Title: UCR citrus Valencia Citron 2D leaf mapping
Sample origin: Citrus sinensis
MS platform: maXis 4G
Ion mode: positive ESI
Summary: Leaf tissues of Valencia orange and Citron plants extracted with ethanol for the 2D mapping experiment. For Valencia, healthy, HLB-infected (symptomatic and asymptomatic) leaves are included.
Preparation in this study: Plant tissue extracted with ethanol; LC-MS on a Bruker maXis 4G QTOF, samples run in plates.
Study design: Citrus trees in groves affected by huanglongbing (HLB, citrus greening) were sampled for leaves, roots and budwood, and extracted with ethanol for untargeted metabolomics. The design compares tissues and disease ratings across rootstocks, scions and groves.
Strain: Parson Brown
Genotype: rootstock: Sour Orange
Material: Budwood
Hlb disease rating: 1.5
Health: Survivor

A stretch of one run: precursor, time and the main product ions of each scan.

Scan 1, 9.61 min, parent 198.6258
strong (>30%): 174.9721
medium (5-30%): 81.0678 114.0452 119.9737 155.1147 167.0237 172.0587 175.9760 178.1140 185.0513 192.9498 192.9745 194.9797
weak (<5%): 155.9712

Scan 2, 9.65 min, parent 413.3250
strong (>30%): 413.3247
medium (5-30%): 222.9534 311.3064 327.8782 329.8172 331.2276 332.8387 334.8948 342.8859 365.3479 365.8796 368.8750 369.8533 370.8775 381.7160 393.8539 399.3323 411.1042

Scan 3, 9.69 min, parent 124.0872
strong (>30%): 124.0875
weak (<5%): 84.9604

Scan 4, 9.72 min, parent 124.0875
strong (>30%): 124.0866
weak (<5%): 84.9587

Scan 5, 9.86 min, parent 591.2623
strong (>30%): 591.2616
medium (5-30%): 445.2368 473.2364 533.2507
weak (<5%): 143.9838 346.2366 421.3049 458.3808 474.2295 474.7252 477.3214 487.2428 488.2394 515.1572 518.7687 556.3931 559.0038 559.5770

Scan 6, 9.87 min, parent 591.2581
strong (>30%): 533.2549 591.2625
medium (5-30%): 345.2409 433.2360 435.1596 445.2295 446.2434 447.2137 447.2456 459.2235 460.1884 460.2336 473.2328 475.2526 487.2462 505.2228 549.0401 562.2690

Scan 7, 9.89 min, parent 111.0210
strong (>30%): 88.0044 89.0036 97.0072 106.0145
medium (5-30%): 87.0043 96.0076 98.0130 99.9880 100.0163 101.0114 101.9455 107.0181 109.0026

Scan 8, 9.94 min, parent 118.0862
strong (>30%): 118.0868
medium (5-30%): 116.9721 117.9621
weak (<5%): 117.9785 118.0652 118.1302

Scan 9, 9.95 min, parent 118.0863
strong (>30%): 118.0868
medium (5-30%): 94.9426

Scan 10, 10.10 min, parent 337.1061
strong (>30%): 331.2145 335.1825 335.2278
medium (5-30%): 95.0855 135.0092 148.1947 167.0487 203.0256 224.1743 230.9312 257.2570 286.2354 294.2369 303.2386 312.9137 314.2017 314.7607 332.2209

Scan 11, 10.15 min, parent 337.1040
strong (>30%): 337.1041
medium (5-30%): 113.1340 123.1207 175.0835 213.1186 224.8972 242.9244 245.1323 279.8898 291.9419 300.8781 303.9008 304.1115 308.9033 310.8508 326.9029 331.2131 335.1887

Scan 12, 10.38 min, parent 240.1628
strong (>30%): 149.0103 167.0269 217.1443 226.1539
medium (5-30%): 82.0723 97.1009 112.9917 123.1158 131.0023 132.0061 165.1732 166.9982 175.0357 194.9428 208.1425 227.1572 233.9736 237.2024

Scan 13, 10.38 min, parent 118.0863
strong (>30%): 118.0860
weak (<5%): 111.9587

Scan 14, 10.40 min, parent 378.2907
strong (>30%): 378.2913
medium (5-30%): 109.0998 112.0296 131.0016 223.0480 245.1566 341.2404 341.3017 359.2501 359.3155
weak (<5%): 85.1003 95.0878 96.0830 149.0126 167.0252 254.1624 267.2662 360.2516

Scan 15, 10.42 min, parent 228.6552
strong (>30%): 175.0389 185.0617 213.0557 214.0658 217.1461
medium (5-30%): 119.9787 121.0665 128.0594 147.0429 157.0603 173.0592 177.9530 187.0385 190.0393 201.0568 211.0674 213.9351 226.1604

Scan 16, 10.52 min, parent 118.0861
strong (>30%): 118.0864
medium (5-30%): 111.0219

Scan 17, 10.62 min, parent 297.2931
strong (>30%): 256.2661
medium (5-30%): 84.0805 257.2691
weak (<5%): 178.0150 225.8960 233.8997 258.2745 280.2415 297.2955

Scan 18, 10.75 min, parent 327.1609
strong (>30%): 211.0705 271.0954 327.1623
medium (5-30%): 106.0682 175.0425 184.0553 190.0955 203.0326 227.0561 239.0688 241.0511 261.8937 263.0896 269.0898 279.9238 285.1104 297.1164 304.9528

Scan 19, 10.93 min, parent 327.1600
strong (>30%): 182.0814 183.0735 187.0706 217.0394 240.0777 241.0134 243.8921 261.8910 262.8965 263.8825 264.2075 271.1048 279.9031 281.0832 285.1076 286.2880 286.9785 318.1801

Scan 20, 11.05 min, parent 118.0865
strong (>30%): 118.0879
medium (5-30%): 76.9328 94.9522 110.9555 112.9538
weak (<5%): 91.0530 113.9545

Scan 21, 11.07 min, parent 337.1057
strong (>30%): 337.1050
medium (5-30%): 79.0559 189.0036 242.1744 250.8629 271.8635 272.8344 306.8638 335.2167
weak (<5%): 151.0969 242.8464 262.8355 307.8680 310.8432 317.0567

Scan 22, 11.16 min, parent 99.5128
strong (>30%): 97.0104
medium (5-30%): 87.0038 88.0004 98.0062

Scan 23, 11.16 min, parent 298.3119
strong (>30%): 298.3135
medium (5-30%): 251.9097
weak (<5%): 90.9726 133.1037 158.9678 175.0265 184.8898 199.8912 232.8595 234.8955 242.2424 253.8703 253.9058 255.1067 256.1634 256.9101 269.9345 284.1947

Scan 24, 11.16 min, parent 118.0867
strong (>30%): 118.0864
medium (5-30%): 94.9463

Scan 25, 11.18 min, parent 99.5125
strong (>30%): 88.0039 97.0100 99.5114
medium (5-30%): 96.6939

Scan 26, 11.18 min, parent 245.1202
strong (>30%): 245.1171
medium (5-30%): 100.0760 186.0566 189.0551 190.0621 192.9106 200.8078 203.1396 204.1013 212.1425 213.0934 220.8687 221.1487 222.9846 229.0827 232.1374 233.1578 233.9003

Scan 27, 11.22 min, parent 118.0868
strong (>30%): 118.0878
medium (5-30%): 94.9387 110.0074
weak (<5%): 115.9625

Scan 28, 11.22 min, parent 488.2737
strong (>30%): 488.2744
medium (5-30%): 91.0403 97.0277 161.1317 193.0371 219.0636 219.8686 229.0692 262.0640 281.8975 284.8027 291.0681 318.1862 328.2072 335.1916 349.1454 385.7559 404.7587

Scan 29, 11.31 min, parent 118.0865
strong (>30%): 118.0856
medium (5-30%): 93.9544

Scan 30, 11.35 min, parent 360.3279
strong (>30%): 360.3239
medium (5-30%): 181.0808 190.8971 203.8915 217.1181 220.8643 242.8525 248.1404 260.8612 270.8553 271.9208 292.8743 310.8626 312.7438 324.8196 334.8098 336.0944 358.2389

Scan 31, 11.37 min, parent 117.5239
strong (>30%): 111.9471

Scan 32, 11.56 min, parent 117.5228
strong (>30%): 94.9450

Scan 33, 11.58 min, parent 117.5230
strong (>30%): 75.9367 76.9335 100.9575 115.9637

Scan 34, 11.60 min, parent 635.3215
strong (>30%): 635.3232
medium (5-30%): 461.2327 561.2841 563.2963
weak (<5%): 419.2206 433.2354 446.2112 447.2221 448.2405 459.2251 519.2397 535.2593 542.5079 544.8167 547.2713 561.0198 562.2787 565.3091

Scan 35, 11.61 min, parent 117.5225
strong (>30%): 75.9523 76.9252 94.9452 112.9534

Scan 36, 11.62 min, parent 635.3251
strong (>30%): 635.3250
medium (5-30%): 460.2155 473.2314 533.2581 561.2180 561.2886 562.2864 563.3006
weak (<5%): 213.0166 431.1826 433.2451 446.2188 447.2274 461.2404 517.2620 536.4681 564.2980 597.1783

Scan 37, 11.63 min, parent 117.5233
strong (>30%): 75.9333 76.9330 94.9433 95.9510 114.0192 115.9605

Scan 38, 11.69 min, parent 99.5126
strong (>30%): 89.0027 97.0102 98.0083

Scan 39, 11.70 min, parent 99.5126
strong (>30%): 97.0111 99.5126
medium (5-30%): 88.0094 88.5036

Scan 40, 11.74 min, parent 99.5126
strong (>30%): 88.0032 97.0092
medium (5-30%): 87.0075

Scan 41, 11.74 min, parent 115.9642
strong (>30%): 115.9634
medium (5-30%): 74.9382

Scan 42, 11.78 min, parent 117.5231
strong (>30%): 77.9185 94.9442 104.9418

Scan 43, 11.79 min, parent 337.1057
strong (>30%): 113.1350 284.8496 337.1086
medium (5-30%): 111.0713 128.1078 143.0754 158.9700 160.1178 167.1401 216.9212 254.0297 262.8275 270.8615 295.9015 303.2767 321.3747 326.8654 331.8481

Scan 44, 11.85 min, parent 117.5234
strong (>30%): 106.5188

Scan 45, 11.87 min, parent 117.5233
strong (>30%): 92.9550 115.9544
medium (5-30%): 76.9313

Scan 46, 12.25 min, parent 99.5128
strong (>30%): 97.0083 99.5132
medium (5-30%): 87.9920 89.6784

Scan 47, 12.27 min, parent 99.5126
strong (>30%): 88.0045 97.0099
medium (5-30%): 78.9979 92.9459

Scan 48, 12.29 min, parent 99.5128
strong (>30%): 92.9477 97.0109
medium (5-30%): 89.0028

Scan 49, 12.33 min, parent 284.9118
strong (>30%): 251.9119 261.8958 263.8884 279.9056
medium (5-30%): 119.9674 159.1190 192.8641 215.8967 222.8577 228.8981 233.8975 238.8743 240.8777 246.9053 256.8880 262.8702 267.1781 283.1900

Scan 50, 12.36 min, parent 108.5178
strong (>30%): 89.0021 98.0116

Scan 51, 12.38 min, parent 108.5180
strong (>30%): 86.5037 108.5177

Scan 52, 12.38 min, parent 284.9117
strong (>30%): 251.9084 261.8940
medium (5-30%): 115.9621 116.0776 116.9734 126.9687 192.8734 210.8886 211.8822 215.8888 217.8997 233.8995 234.9039 238.8815 243.8809 244.8817 262.8980 279.9160

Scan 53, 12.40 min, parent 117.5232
strong (>30%): 76.9344 92.9491 94.9425

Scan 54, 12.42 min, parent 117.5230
strong (>30%): 75.9355 93.9445 112.9605

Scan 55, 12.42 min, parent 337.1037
strong (>30%): 337.1023
medium (5-30%): 83.0859 162.8918 162.9145 163.9144 184.0915 222.1186 252.0899 256.1325 290.2644 290.9012 294.1494 296.3352 298.8586 306.8692 323.1075
weak (<5%): 271.9916

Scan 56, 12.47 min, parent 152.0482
strong (>30%): 152.0487
medium (5-30%): 109.0775 110.0782 112.0756 121.0701 146.0292

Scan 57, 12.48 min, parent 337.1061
strong (>30%): 337.1054
medium (5-30%): 80.9403 82.9451 97.1032 176.9740 191.0916 247.9583 274.8637 290.8287 308.8741 331.8794

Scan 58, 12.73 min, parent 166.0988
strong (>30%): 166.0996
medium (5-30%): 83.0605 107.0595 123.1163 124.0899 125.0804 127.1492 148.0880 149.0720 150.0918
weak (<5%): 133.8657

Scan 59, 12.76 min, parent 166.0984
strong (>30%): 124.0874 166.0992
medium (5-30%): 107.0097 122.0755 124.0703 125.0807 127.0865 145.1097 148.0835

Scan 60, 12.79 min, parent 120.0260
strong (>30%): 96.9361 109.0196 111.0119 112.9707 117.9598 120.0289

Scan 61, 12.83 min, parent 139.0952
strong (>30%): 81.0435 116.9709
medium (5-30%): 80.9460 98.0722 108.0657 110.0999 121.0769 127.0322

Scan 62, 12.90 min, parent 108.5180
strong (>30%): 97.0090

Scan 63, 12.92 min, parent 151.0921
strong (>30%): 107.0602 110.0656 124.0871

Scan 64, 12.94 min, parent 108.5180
strong (>30%): 94.9361 99.5126 108.5178

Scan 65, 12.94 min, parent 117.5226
strong (>30%): 75.0563 76.9329

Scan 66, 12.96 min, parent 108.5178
strong (>30%): 99.5066 101.6589 108.5187

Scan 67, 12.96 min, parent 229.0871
strong (>30%): 229.0882
medium (5-30%): 147.0474 163.9694 175.0388 186.9832 201.0569 214.0593
weak (<5%): 123.9759 141.9790 170.0777 172.0520 182.9752 184.8911 185.0569 187.0889 200.1178 211.0816 213.0551

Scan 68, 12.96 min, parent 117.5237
strong (>30%): 80.9349 94.9430 97.0093 110.9608
medium (5-30%): 76.9300

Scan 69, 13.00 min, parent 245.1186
strong (>30%): 245.1207
medium (5-30%): 109.0760 133.9722 134.0782 144.0571 175.0985 179.9774 185.8917 189.0555 206.0527 220.8737 220.9885 228.0990 228.8992 230.1148 234.9035 240.8669 243.2878

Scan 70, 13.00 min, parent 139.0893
strong (>30%): 80.9460 102.9467 110.0663 116.9753 121.0788 122.0600 133.9774

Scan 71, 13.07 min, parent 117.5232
strong (>30%): 77.9333 89.0671

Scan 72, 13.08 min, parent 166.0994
strong (>30%): 124.0895 166.1017
medium (5-30%): 82.0266 83.0573 112.0962 123.0968 125.0843 148.0853 149.0826
weak (<5%): 117.9522 126.0775

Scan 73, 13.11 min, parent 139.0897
strong (>30%): 139.0928
medium (5-30%): 80.9474 94.0644 99.0564 110.0693 115.9620 116.9742

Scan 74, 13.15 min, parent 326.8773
strong (>30%): 90.9772 192.8752 210.8803 211.0768 228.8891 233.8572 233.9002 235.8963 256.8831 261.8992 262.9193 271.0967 279.9039 280.9017 284.9122 297.1132
medium (5-30%): 228.1256 298.1896
